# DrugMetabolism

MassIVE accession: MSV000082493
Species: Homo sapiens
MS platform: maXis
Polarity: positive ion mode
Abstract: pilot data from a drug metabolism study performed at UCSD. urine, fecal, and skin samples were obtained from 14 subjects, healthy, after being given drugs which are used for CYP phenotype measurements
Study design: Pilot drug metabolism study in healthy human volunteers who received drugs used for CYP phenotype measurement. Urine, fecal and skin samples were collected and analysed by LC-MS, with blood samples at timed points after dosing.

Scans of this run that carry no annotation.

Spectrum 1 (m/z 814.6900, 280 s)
mass:
120.9852; 184.0733; 185.0742; 197.0628; 335.1934; 378.7671; 406.8477; 504.8777; 557.7980; 559.6997; 569.2516; 631.1403; 685.5869; 730.8386
Int.:
13; 100; 24; 12; 11; 12; 11; 9; 8; 10; 12; 10; 9; 8

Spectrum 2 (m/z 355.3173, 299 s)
mass:
129.0722; 131.0883; 144.9908; 147.0302; 147.0831; 165.0943; 295.2545; 311.2674; 313.2879; 331.3011; 332.2956; 333.3014; 349.3160; 355.3181
Int.:
9; 15; 6; 5; 6; 6; 5; 8; 22; 100; 14; 5; 9; 6

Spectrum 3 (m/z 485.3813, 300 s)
mass:
119.0527; 185.1526; 187.1381; 190.1143; 209.1559; 273.2588; 319.2486; 338.2483; 431.3516; 441.3507; 447.3457; 449.3603; 464.2657; 483.1585
Int.:
68; 63; 68; 71; 68; 78; 79; 63; 100; 65; 62; 63; 62; 70

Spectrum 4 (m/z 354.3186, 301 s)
mass:
75.0263; 77.0020; 97.0479; 99.0631; 129.0716; 309.0147; 310.3535; 313.2918; 331.3027; 332.3049; 333.2968; 349.3255; 350.3206; 354.3136
Int.:
11; 15; 7; 11; 10; 11; 8; 41; 100; 29; 13; 13; 11; 12

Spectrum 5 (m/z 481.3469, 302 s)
mass:
81.0718; 127.1151; 184.8690; 223.1665; 225.1823; 241.1965; 261.2191; 291.2381; 299.1823; 337.2378; 339.2461; 340.2589; 479.3465; 481.3500
Int.:
7; 7; 6; 9; 6; 7; 6; 7; 7; 9; 11; 6; 10; 100

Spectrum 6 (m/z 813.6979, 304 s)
mass:
104.1086; 138.0508; 155.9355; 184.0710; 185.0757; 245.1547; 361.2349; 451.2766; 459.2371; 533.5340; 542.3005; 795.6740; 810.9476; 811.6703
Int.:
5; 7; 7; 100; 7; 7; 5; 5; 7; 8; 7; 9; 6; 6

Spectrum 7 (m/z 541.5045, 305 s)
mass:
83.0220; 149.1289; 175.1504; 226.9482; 289.2286; 291.2201; 311.2853; 317.1772; 335.1821; 361.1711; 371.1692; 507.2937; 524.5016; 541.4995
Int.:
6; 6; 8; 7; 7; 6; 6; 7; 6; 6; 8; 7; 8; 100

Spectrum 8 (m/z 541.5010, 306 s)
mass:
123.1122; 135.0329; 195.1156; 269.1264; 271.2211; 274.1763; 320.9515; 351.2182; 374.7451; 377.1341; 397.2805; 485.1094; 530.3343; 541.4982
Int.:
8; 7; 7; 7; 7; 7; 8; 9; 8; 9; 9; 10; 8; 100

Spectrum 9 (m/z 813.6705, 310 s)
mass:
86.0986; 184.0713; 185.0700; 356.3042; 682.7510; 689.2288; 709.6429; 810.7305
Int.:
3; 100; 5; 4; 3; 3; 3; 3

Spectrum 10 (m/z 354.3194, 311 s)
mass:
95.0150; 129.0711; 131.0868; 159.1142; 237.8891; 295.2694; 295.2922; 310.3125; 313.2893; 331.3038; 332.2993; 338.3381; 349.3029; 354.3214
Int.:
16; 14; 45; 11; 11; 13; 12; 12; 48; 100; 16; 13; 13; 40

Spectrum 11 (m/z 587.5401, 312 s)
mass:
155.0717; 164.9271; 178.0774; 181.0510; 258.8201; 299.1255; 332.3059; 362.8488; 402.1209; 414.3477; 422.2600; 528.3023; 554.3475; 587.5483
Int.:
9; 12; 7; 12; 7; 7; 8; 8; 10; 7; 7; 9; 10; 100

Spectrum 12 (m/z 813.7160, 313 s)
mass:
184.0718; 353.2701; 354.2731; 487.3337; 633.8141; 769.4248
Int.:
100; 4; 14; 5; 3; 3

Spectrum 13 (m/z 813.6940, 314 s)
mass:
184.0716; 185.0710; 188.0347; 433.3675; 483.3229; 511.2712; 796.6851; 813.6866
Int.:
100; 13; 4; 4; 5; 4; 4; 30

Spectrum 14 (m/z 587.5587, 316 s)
mass:
184.0715; 212.0156; 263.1573; 273.0872; 278.9456; 279.2324; 312.7989; 319.9538; 345.2335; 529.0635; 539.0833; 551.4984; 571.2054; 587.5540
Int.:
7; 16; 6; 7; 6; 8; 7; 6; 21; 6; 6; 5; 7; 100

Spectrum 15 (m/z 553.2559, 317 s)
mass:
182.1565; 214.9795; 244.0494; 244.9291; 455.3391; 475.2716; 477.2632; 495.2802; 517.4167; 550.6293; 551.4468; 551.5389; 551.6277; 553.2545
Int.:
8; 6; 5; 5; 5; 5; 7; 5; 6; 16; 9; 5; 14; 100

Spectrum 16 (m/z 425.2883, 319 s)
mass:
237.2203; 291.2740; 308.9005; 333.0665; 333.3634; 354.8937; 363.3267; 377.3305; 383.0198; 387.3308; 395.7744; 409.2435; 421.1841; 425.2882
Int.:
6; 4; 5; 5; 10; 4; 6; 5; 12; 8; 5; 4; 4; 100

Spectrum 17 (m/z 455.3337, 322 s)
mass:
123.1137; 161.1328; 170.0730; 184.0741; 184.1270; 225.9979; 246.7287; 249.2556; 281.2336; 301.2355; 319.0671; 396.3565; 448.3498; 455.3317
Int.:
6; 8; 6; 5; 4; 4; 7; 5; 7; 5; 5; 4; 5; 100

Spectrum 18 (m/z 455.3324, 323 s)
mass:
80.9457; 165.9202; 168.9845; 179.1469; 196.8071; 196.8448; 213.1772; 345.2307; 360.8644; 403.3508; 403.3788; 404.3573; 440.3774; 455.3295
Int.:
9; 8; 14; 8; 9; 12; 10; 9; 9; 10; 9; 9; 9; 100

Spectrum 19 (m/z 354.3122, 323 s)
mass:
77.0050; 99.0621; 113.0779; 115.0736; 131.0893; 135.0834; 145.1068; 153.1662; 248.9120; 313.2975; 326.2162; 331.2998; 332.3050; 354.3164
Int.:
18; 20; 16; 6; 12; 10; 8; 7; 6; 27; 8; 100; 29; 41

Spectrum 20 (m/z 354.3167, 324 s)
mass:
89.0408; 99.0612; 131.0890; 165.0924; 191.8841; 295.2818; 296.2895; 313.2934; 314.2971; 331.2992; 332.3006; 349.3189; 350.3212; 354.3168
Int.:
8; 19; 13; 9; 10; 15; 12; 44; 20; 100; 20; 10; 12; 31

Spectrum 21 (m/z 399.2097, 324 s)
mass:
140.0692; 156.1411; 190.9991; 210.0927; 267.1184; 269.9977; 283.2646; 302.8115; 342.7687; 360.3664; 365.8772; 370.2621; 371.1961; 399.2078
Int.:
5; 9; 8; 6; 6; 6; 8; 5; 7; 7; 12; 10; 9; 100

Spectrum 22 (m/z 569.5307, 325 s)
mass:
113.0772; 283.2851; 311.3056; 312.3217; 317.2470; 318.2178; 327.3333; 535.3334; 551.5283; 552.5332; 553.5277; 566.5757; 567.4953; 569.5322
Int.:
3; 2; 2; 2; 5; 2; 2; 2; 7; 2; 2; 3; 2; 100

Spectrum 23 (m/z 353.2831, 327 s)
mass:
77.0052; 95.0852; 97.0996; 127.0905; 147.0822; 153.1591; 169.1962; 198.0080; 226.0585; 331.1769; 331.3002; 349.3235; 351.1870; 353.2793
Int.:
1; 3; 1; 2; 5; 2; 2; 2; 2; 2; 14; 2; 3; 100

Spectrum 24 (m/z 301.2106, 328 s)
mass:
114.1352; 117.0124; 135.0294; 164.0281; 240.2463; 249.8755; 257.1541; 257.2422; 258.2473; 276.2285; 276.2589; 299.3468; 301.2116
Int.:
5; 5; 3; 4; 4; 2; 3; 2; 9; 4; 4; 5; 100

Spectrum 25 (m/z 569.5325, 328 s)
mass:
83.0839; 282.2927; 283.2781; 300.3077; 309.3251; 310.3044; 311.3185; 328.3199; 328.3392; 532.7648; 551.5150; 566.5737; 567.3755; 569.5318
Int.:
2; 3; 5; 3; 2; 6; 1; 1; 2; 2; 2; 3; 2; 100

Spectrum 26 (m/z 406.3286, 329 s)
mass:
80.9454; 184.0715; 235.1293; 242.8490; 250.1770; 262.2408; 281.2223; 300.8116; 356.2622; 360.3236; 361.8171; 398.3409; 406.3297
Int.:
6; 12; 8; 8; 9; 11; 6; 8; 9; 38; 9; 13; 100

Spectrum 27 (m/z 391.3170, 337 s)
mass:
304.9767; 335.1856; 345.9821; 357.1967; 362.1068; 364.0038; 389.1548; 389.2010; 391.3173
Int.:
8; 14; 16; 7; 8; 12; 7; 10; 100

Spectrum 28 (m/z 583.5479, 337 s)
mass:
176.1513; 178.0596; 295.9412; 299.1401; 313.2616; 313.2881; 315.2307; 381.2917; 439.0347; 544.2154; 544.7230; 569.3842; 581.3315; 583.5477
Int.:
7; 8; 11; 24; 9; 8; 17; 14; 10; 8; 12; 9; 8; 100

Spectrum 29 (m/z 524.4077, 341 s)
mass:
162.9082; 165.9284; 191.9012; 243.1548; 267.0074; 331.3008; 377.2741; 378.2760; 381.2953; 508.3788; 508.4323; 521.3470; 522.5971; 524.4003
Int.:
18; 12; 10; 14; 13; 32; 16; 25; 11; 10; 10; 12; 100; 26

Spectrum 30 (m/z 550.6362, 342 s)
mass:
118.9610; 133.9708; 293.1365; 310.2726; 342.1963; 351.0045; 353.2644; 355.1412; 371.2269; 425.0730; 426.8674; 501.4218; 513.3685; 550.6296
Int.:
5; 6; 5; 7; 5; 5; 9; 5; 5; 6; 5; 5; 5; 100

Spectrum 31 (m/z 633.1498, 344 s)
mass:
90.9760; 223.0589; 225.0599; 227.0550; 355.0681; 357.0583; 358.0716; 361.0233; 371.0984; 373.0942; 385.8357; 431.0813; 594.0077; 633.1512
Int.:
2; 6; 4; 3; 7; 2; 3; 3; 4; 5; 2; 3; 3; 100

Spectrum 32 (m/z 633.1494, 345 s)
mass:
169.0551; 268.0003; 302.0573; 355.0683; 357.0654; 371.1044; 372.0923; 373.0982; 374.0934; 375.0923; 447.1217; 510.9502; 559.5096; 633.1507
Int.:
2; 1; 4; 2; 3; 4; 2; 7; 2; 2; 2; 1; 1; 100

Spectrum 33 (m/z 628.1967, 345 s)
mass:
167.0569; 223.0620; 267.0011; 281.0517; 297.0849; 299.0604; 355.0675; 356.0688; 359.0285; 371.1007; 372.0983; 373.1022; 429.0959; 445.1195
Int.:
11; 49; 28; 25; 19; 12; 97; 43; 16; 100; 44; 16; 17; 17

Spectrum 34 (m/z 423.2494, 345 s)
mass:
158.9941; 177.0033; 198.9988; 294.7801; 341.1957; 359.2085; 361.2047; 377.2253; 378.2259; 395.2346; 397.2328; 400.2367; 421.2206; 421.2557
Int.:
33; 48; 35; 26; 89; 100; 27; 86; 26; 70; 32; 40; 33; 38

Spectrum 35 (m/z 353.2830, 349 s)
mass:
89.0440; 95.0142; 99.0637; 147.0791; 213.9757; 235.0993; 237.1151; 295.1118; 296.2728; 313.2892; 331.3009; 351.0748; 351.2171; 353.2806
Int.:
3; 2; 2; 2; 2; 2; 3; 2; 2; 4; 18; 2; 2; 100

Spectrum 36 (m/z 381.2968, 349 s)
mass:
111.1236; 115.9600; 169.0338; 178.9984; 193.1550; 223.0728; 265.0993; 268.2536; 269.1121; 347.2914; 379.1631; 379.2683; 379.3161; 381.2963
Int.:
4; 4; 3; 4; 4; 4; 4; 4; 4; 4; 5; 6; 4; 100

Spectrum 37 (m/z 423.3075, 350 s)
mass:
118.9756; 162.9897; 170.9936; 173.0134; 197.0557; 209.0862; 213.1028; 226.0509; 309.1406; 361.1889; 377.2219; 402.2414; 421.3245; 423.3122
Int.:
24; 28; 31; 45; 25; 23; 24; 26; 23; 30; 56; 34; 72; 100

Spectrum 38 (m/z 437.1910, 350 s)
mass:
179.0654; 230.9950; 234.9770; 237.0685; 281.2990; 303.1107; 307.1460; 351.1416; 359.2426; 379.2712; 419.2387; 434.9565; 435.1858; 437.1885
Int.:
8; 16; 10; 8; 9; 11; 10; 6; 6; 7; 8; 8; 10; 100

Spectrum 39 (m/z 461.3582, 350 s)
mass:
111.0850; 123.0403; 181.9997; 186.9999; 202.0579; 289.0535; 291.1579; 368.1477; 389.1982; 395.1884; 422.8261; 458.3735; 459.3875; 461.3596
Int.:
10; 10; 7; 9; 11; 8; 9; 9; 10; 7; 10; 9; 9; 100

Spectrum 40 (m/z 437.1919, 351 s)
mass:
80.9477; 159.0212; 207.1045; 251.1288; 279.2159; 299.3107; 307.0110; 307.1476; 398.8252; 407.2678; 435.3849; 435.4331; 437.1930
Int.:
9; 3; 4; 5; 6; 4; 5; 9; 6; 4; 5; 5; 100

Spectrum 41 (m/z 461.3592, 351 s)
mass:
80.9458; 121.0982; 135.9269; 151.9394; 177.0029; 214.0454; 292.2744; 332.0847; 341.2014; 377.2176; 395.2340; 414.6778; 459.3872; 461.3624
Int.:
17; 9; 9; 9; 9; 9; 9; 11; 11; 17; 9; 9; 19; 100

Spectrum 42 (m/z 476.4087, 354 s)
mass:
80.9448; 161.0931; 215.1274; 243.0457; 244.0989; 308.9080; 365.8937; 379.1629; 418.2591; 442.3493; 474.2912; 474.3449; 474.3946; 476.4113
Int.:
5; 7; 6; 6; 5; 5; 4; 6; 5; 7; 5; 5; 6; 100

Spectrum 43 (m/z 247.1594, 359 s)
mass:
80.9391; 124.0588; 124.0855; 125.0899; 148.0820; 149.0892; 165.1100; 189.1102; 206.1411; 206.8963; 214.2129; 238.9870
Int.:
4; 6; 100; 7; 4; 5; 5; 12; 13; 5; 7; 15

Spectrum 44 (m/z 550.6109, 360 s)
mass:
184.9798; 190.8961; 208.8856; 236.9146; 254.8268; 268.2903; 303.9136; 345.2315; 433.3849; 435.3506; 546.3325; 547.4342; 547.6312; 548.3757
Int.:
40; 40; 34; 52; 100; 35; 41; 48; 44; 61; 45; 37; 55; 52

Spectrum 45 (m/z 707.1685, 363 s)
mass:
223.0660; 268.9962; 272.9660; 355.0744; 356.0712; 357.0656; 358.0643; 372.1116; 373.0933; 447.1191; 448.1300; 535.0700; 703.5070; 707.1674
Int.:
2; 3; 2; 4; 3; 5; 3; 2; 3; 3; 2; 2; 2; 100

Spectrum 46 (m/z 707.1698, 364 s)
mass:
223.0623; 299.0705; 301.0618; 355.0710; 356.0703; 357.0674; 372.1001; 373.1013; 374.0962; 429.0797; 430.0890; 447.1236; 448.1125; 707.1685
Int.:
2; 1; 1; 3; 4; 3; 2; 4; 1; 3; 1; 3; 1; 100

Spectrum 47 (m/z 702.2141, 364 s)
mass:
223.0616; 266.9977; 281.0493; 297.0827; 299.0568; 355.0704; 356.0765; 357.0578; 359.0260; 371.0998; 372.0971; 373.0939; 429.0825; 445.1188
Int.:
68; 33; 22; 30; 25; 100; 26; 31; 29; 100; 20; 25; 41; 47

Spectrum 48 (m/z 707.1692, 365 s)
mass:
225.0454; 297.0779; 355.0659; 358.0656; 361.0237; 373.1041; 429.0916; 430.0790; 432.0903; 447.1137; 506.7870; 667.2319; 705.4946; 707.1677
Int.:
1; 2; 3; 1; 2; 3; 4; 1; 1; 3; 1; 1; 1; 100

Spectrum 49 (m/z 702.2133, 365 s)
mass:
149.0454; 223.0623; 297.0851; 299.0536; 355.0712; 356.0714; 359.0306; 371.0977; 372.1000; 373.0934; 415.0358; 429.0920; 445.1201; 559.5249
Int.:
28; 57; 51; 35; 100; 29; 23; 84; 71; 40; 25; 32; 29; 37

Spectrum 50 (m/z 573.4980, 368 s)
mass:
206.8964; 377.2030; 387.1361; 399.8022; 402.7515; 435.3756; 436.9943; 449.2341; 457.3449; 503.1085; 508.9572; 515.2617; 531.0310; 573.4963
Int.:
8; 5; 5; 7; 6; 5; 6; 6; 5; 5; 6; 10; 6; 100

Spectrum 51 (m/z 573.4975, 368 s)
mass:
237.1153; 284.2633; 340.7639; 469.2976; 507.2824; 507.7466; 532.0003; 532.3777; 534.4475; 535.9243; 571.3015; 571.3730; 571.9736; 573.4949
Int.:
9; 6; 11; 10; 8; 8; 7; 6; 10; 7; 8; 11; 12; 100

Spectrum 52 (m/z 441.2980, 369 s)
mass:
107.9657; 194.0854; 231.0873; 315.1637; 325.8286; 338.3536; 354.9924; 358.1512; 416.9933; 438.3341; 439.2042; 439.3091; 441.3011
Int.:
9; 9; 8; 9; 8; 11; 7; 7; 8; 6; 5; 6; 100

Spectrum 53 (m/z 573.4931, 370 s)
mass:
206.8965; 248.9739; 251.1267; 284.8133; 288.2249; 329.9426; 405.1218; 411.3044; 479.1817; 547.0529; 550.9869; 570.5523; 571.4382; 573.4922
Int.:
8; 13; 8; 8; 9; 9; 10; 9; 7; 7; 10; 8; 15; 100

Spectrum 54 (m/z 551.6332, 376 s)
mass:
173.9547; 177.0080; 229.0334; 243.0823; 281.2916; 298.3461; 299.2968; 313.2364; 414.8861; 419.7867; 457.8601; 470.3596; 490.4550; 551.6343
Int.:
16; 14; 16; 15; 13; 25; 15; 14; 13; 18; 13; 14; 15; 100

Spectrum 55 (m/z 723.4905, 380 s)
mass:
351.2338; 420.1505; 440.2108; 495.2656; 496.2727; 551.3278; 552.3275; 607.3942; 663.4603; 664.4685; 685.4355; 686.4391; 687.4372; 703.4724
Int.:
4; 5; 7; 8; 8; 7; 10; 5; 16; 9; 100; 32; 6; 5

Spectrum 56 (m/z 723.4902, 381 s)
mass:
383.1318; 495.2623; 496.2678; 551.3306; 552.3474; 553.3248; 607.3860; 608.4053; 663.4590; 664.4653; 685.4357; 686.4417
Int.:
4; 5; 3; 8; 6; 4; 11; 5; 13; 9; 100; 38

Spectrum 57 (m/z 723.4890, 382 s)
mass:
495.2692; 496.2741; 551.3278; 607.3874; 663.4554; 664.4642; 685.4366; 686.4385; 687.4375
Int.:
5; 4; 8; 14; 22; 14; 100; 34; 4

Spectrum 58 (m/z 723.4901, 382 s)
mass:
495.2653; 551.3295; 552.3293; 607.4012; 663.4580; 664.4578; 685.3549; 685.4373; 686.4380; 687.4379
Int.:
10; 8; 4; 9; 16; 9; 3; 100; 34; 3

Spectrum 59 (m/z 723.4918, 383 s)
mass:
439.2012; 495.2648; 496.2717; 551.3235; 552.3340; 607.3863; 663.3619; 663.4518; 664.4655; 665.4625; 685.3334; 685.4360; 686.4431; 687.4462
Int.:
6; 7; 4; 9; 5; 8; 3; 31; 13; 8; 3; 100; 47; 5

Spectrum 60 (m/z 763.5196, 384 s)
mass:
100.0934; 100.8946; 101.0697; 102.0772; 159.9926; 198.8587; 245.0941; 359.7855; 369.3425; 400.2288; 508.9156; 652.4153; 675.5916; 759.9140
Int.:
15; 8; 100; 9; 10; 9; 12; 12; 10; 9; 10; 9; 11; 10

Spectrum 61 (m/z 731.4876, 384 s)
mass:
293.1335; 391.1993; 419.7923; 442.2899; 513.0691; 513.8061; 602.6287; 612.9709; 686.4425; 687.4401; 688.4415; 694.9534; 698.9647; 731.4767
Int.:
11; 10; 12; 10; 12; 10; 10; 10; 83; 100; 23; 9; 11; 20

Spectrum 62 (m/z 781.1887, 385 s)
mass:
223.0615; 299.0668; 355.0662; 356.0716; 357.0739; 371.1024; 373.0978; 431.0686; 445.1150; 446.1218; 447.1181; 521.1323; 663.4463; 781.1896
Int.:
5; 4; 4; 8; 4; 11; 8; 3; 5; 6; 6; 3; 4; 100

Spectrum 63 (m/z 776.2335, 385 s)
mass:
223.0594; 299.0630; 341.0113; 355.0715; 356.0707; 360.0342; 371.0989; 372.0986; 373.0977; 429.0869; 430.0889; 431.0851; 445.1228; 503.1043
Int.:
32; 47; 21; 100; 22; 19; 94; 32; 36; 30; 23; 23; 40; 19

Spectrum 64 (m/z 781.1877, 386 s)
mass:
299.0610; 301.0546; 342.0189; 355.0619; 356.0676; 357.0675; 371.0976; 372.1036; 373.0978; 374.1115; 431.0769; 445.1125; 447.1149; 781.1888
Int.:
6; 3; 5; 4; 4; 5; 6; 10; 6; 3; 3; 3; 3; 100

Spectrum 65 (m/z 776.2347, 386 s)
mass:
223.0638; 266.9971; 281.0472; 299.0635; 341.0168; 355.0659; 356.0677; 357.0672; 371.1006; 372.1079; 429.0861; 445.1154; 503.1087; 504.1104
Int.:
31; 16; 26; 41; 15; 60; 38; 20; 100; 22; 39; 20; 25; 16

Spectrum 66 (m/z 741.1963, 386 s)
mass:
149.0460; 239.0892; 281.0486; 296.1022; 299.0601; 341.0165; 355.0738; 359.0211; 416.0508; 429.0933; 430.0909; 503.0979; 504.1039; 505.1072
Int.:
15; 24; 18; 12; 100; 16; 15; 15; 12; 33; 25; 28; 12; 14

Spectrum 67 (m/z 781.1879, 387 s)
mass:
124.0855; 266.9979; 283.0424; 297.0812; 299.0598; 355.0728; 356.0665; 357.0620; 371.1027; 372.1022; 373.0999; 447.1109; 743.2097; 781.1892
Int.:
3; 3; 3; 3; 3; 4; 3; 4; 7; 8; 11; 4; 3; 100

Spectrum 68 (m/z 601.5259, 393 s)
mass:
107.9645; 190.9041; 269.9581; 278.9402; 296.9007; 303.9060; 339.2768; 368.1791; 483.3719; 502.2830; 518.9742; 557.5014; 598.4451; 601.5298
Int.:
9; 8; 8; 9; 8; 8; 8; 9; 8; 9; 8; 9; 7; 100

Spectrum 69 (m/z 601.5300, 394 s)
mass:
158.0229; 180.9945; 183.1408; 195.0015; 224.9293; 227.1266; 245.0410; 254.8221; 296.0202; 361.2049; 381.1730; 420.1835; 599.5300; 601.5287
Int.:
10; 9; 11; 8; 11; 11; 8; 10; 9; 10; 10; 9; 12; 100

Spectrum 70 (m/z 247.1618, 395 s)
mass:
80.9452; 105.9282; 124.0855; 163.9622; 166.1156; 177.1633; 180.9607; 189.1084; 191.0310; 195.8683; 206.1427; 230.0620; 247.1654
Int.:
10; 4; 100; 8; 5; 5; 6; 3; 6; 4; 20; 4; 8

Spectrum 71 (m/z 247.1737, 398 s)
mass:
124.0860; 125.0888; 129.9386; 131.9441; 134.1367; 148.0844; 165.1112; 176.9907; 189.1118; 191.0294; 206.1373; 222.8728
Int.:
100; 5; 13; 9; 4; 8; 11; 6; 10; 5; 6; 7

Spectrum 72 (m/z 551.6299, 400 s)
mass:
80.9485; 96.9180; 126.0260; 148.9784; 187.9974; 195.1734; 198.0834; 265.2431; 309.3240; 378.3405; 398.7731; 494.3345; 549.8422; 551.6345
Int.:
47; 15; 15; 13; 12; 12; 12; 12; 15; 12; 12; 12; 15; 100

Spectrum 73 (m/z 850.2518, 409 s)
mass:
254.9594; 281.0511; 299.0608; 355.0722; 356.0694; 359.0246; 360.0192; 371.1036; 372.1067; 373.0965; 429.0806; 430.0926; 431.0833; 445.1187
Int.:
23; 20; 19; 100; 18; 25; 22; 62; 23; 43; 47; 21; 34; 39

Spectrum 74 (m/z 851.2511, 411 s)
mass:
149.0455; 223.0601; 286.0294; 355.0688; 356.0655; 357.0615; 359.0268; 371.1000; 372.1028; 373.1011; 429.0859; 445.1226; 447.1202; 503.1048
Int.:
25; 28; 20; 82; 32; 29; 21; 100; 57; 23; 44; 72; 35; 47

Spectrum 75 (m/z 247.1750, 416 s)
mass:
80.9472; 90.9777; 107.9673; 110.9503; 117.9586; 124.0850; 125.0882; 148.0892; 165.9654; 190.0404; 190.1206; 194.8660; 206.1299
Int.:
17; 4; 4; 4; 4; 100; 10; 5; 6; 4; 5; 5; 3

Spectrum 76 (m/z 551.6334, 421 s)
mass:
80.9460; 82.9469; 158.9595; 190.9024; 205.0441; 222.9053; 259.7858; 298.3411; 341.1646; 436.2956; 437.1876; 452.2016; 487.9624; 551.6287
Int.:
6; 12; 7; 6; 7; 10; 7; 6; 11; 8; 9; 7; 7; 100

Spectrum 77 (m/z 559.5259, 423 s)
mass:
80.9516; 107.9645; 158.9648; 198.8635; 213.9887; 218.9170; 262.9260; 299.1175; 345.0046; 351.9978; 448.3763; 455.9999; 481.0866; 482.9781
Int.:
100; 54; 51; 53; 59; 72; 54; 47; 54; 50; 53; 50; 57; 50

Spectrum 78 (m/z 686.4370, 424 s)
mass:
140.9041; 177.0013; 216.9289; 218.9279; 271.8966; 297.1131; 299.1415; 361.7716; 374.9576; 391.3037; 433.0026; 441.0217; 615.4427; 686.4462
Int.:
12; 12; 13; 10; 11; 11; 16; 11; 13; 10; 14; 14; 13; 100

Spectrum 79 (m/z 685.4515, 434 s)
mass:
85.9973; 196.8650; 198.8513; 206.8895; 218.9195; 256.8189; 312.8995; 337.1931; 358.9089; 394.9532; 410.8443; 569.3836; 626.3370; 648.9862
Int.:
67; 80; 57; 63; 63; 100; 87; 59; 63; 69; 59; 98; 59; 81

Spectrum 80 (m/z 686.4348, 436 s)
mass:
216.9163; 224.9044; 283.0217; 317.0955; 326.7665; 332.9014; 371.8095; 399.1125; 432.7040; 481.2015; 559.5113; 570.3809; 616.8977; 686.4332
Int.:
13; 14; 13; 13; 15; 14; 15; 14; 18; 18; 14; 15; 13; 100

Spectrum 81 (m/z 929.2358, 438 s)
mass:
256.8161; 267.1094; 356.0636; 369.9715; 371.0987; 372.0941; 431.0814; 445.1295; 447.1013; 466.9723; 801.6577; 811.8708; 925.7883; 929.2256
Int.:
17; 13; 29; 15; 13; 13; 15; 19; 11; 18; 12; 12; 11; 100

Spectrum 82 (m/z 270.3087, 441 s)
mass:
132.9841; 172.9695; 185.2061; 214.9851; 244.7474; 247.9943; 255.2494
Int.:
86; 100; 54; 95; 92; 59; 76

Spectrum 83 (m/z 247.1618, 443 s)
mass:
83.0607; 124.0859; 125.0878; 148.0847; 165.1113; 205.9298; 241.9905; 247.1655
Int.:
5; 100; 11; 6; 5; 4; 3; 17

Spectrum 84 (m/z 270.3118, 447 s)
mass:
124.0828; 148.0862; 158.1947; 186.2248; 187.2227; 189.1163; 198.1025; 200.9496; 270.3156
Int.:
6; 6; 5; 11; 7; 3; 6; 4; 100
